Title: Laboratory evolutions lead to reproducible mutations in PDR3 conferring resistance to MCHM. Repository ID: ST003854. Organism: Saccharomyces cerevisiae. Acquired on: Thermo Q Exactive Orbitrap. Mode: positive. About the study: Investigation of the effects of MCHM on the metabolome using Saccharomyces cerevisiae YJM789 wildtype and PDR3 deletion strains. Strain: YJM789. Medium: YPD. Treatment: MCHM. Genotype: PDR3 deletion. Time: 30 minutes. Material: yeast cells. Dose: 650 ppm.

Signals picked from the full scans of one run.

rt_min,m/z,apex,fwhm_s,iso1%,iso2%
1.24,182.082,8.4e5,6,-,-
1.24,340.261,6.2e5,14,-,-
1.24,456.209,3.2e5,4,-,-
1.24,138.114,1.9e5,7,-,-
1.24,120.102,1.5e5,7,-,-
1.24,314.342,1.2e5,14,-,-
1.24,272.258,1.1e5,10,-,-
1.24,207.160,1.1e5,5,-,-
1.25,279.171,6.1e5,8,-,-
1.25,377.192,5.4e5,3,-,-
1.25,216.098,4.8e5,4,-,-
1.25,252.109,4.6e5,3,-,-
1.25,150.078,4.3e5,7,-,-
1.25,139.089,4.0e5,6,-,-
1.25,552.296,3.6e5,6,-,-
1.25,65.039,1.4e5,3,-,-
1.25,365.157,1.0e5,5,-,-
1.25,176.071,1.0e5,5,-,-
1.25,225.035,8.8e4,5,-,-
1.27,118.066,2.5e6,9,9,-
1.27,185.984,1.6e6,18,-,-
1.27,93.071,1.2e6,6,-,-
1.27,103.055,9.7e5,6,-,-
1.27,83.064,7.8e5,11,-,-
1.27,83.058,6.9e5,14,-,-
1.27,179.118,6.0e5,6,-,-
1.27,91.055,5.9e5,6,-,-
1.27,198.160,2.8e5,12,-,-
1.27,117.139,2.2e5,16,-,-
1.27,404.256,2.2e5,7,-,-
1.27,212.103,1.9e5,12,-,-
1.27,75.094,1.6e5,13,-,-
1.27,303.171,1.4e5,7,-,-
1.27,155.129,1.2e5,8,-,-
1.27,262.180,1.0e5,10,-,-
1.28,274.104,1.4e6,4,-,-
1.28,126.055,1.2e6,10,-,-
1.28,232.174,7.6e5,7,-,-
1.28,302.099,7.3e5,3,-,-
1.28,149.071,4.6e5,10,-,-
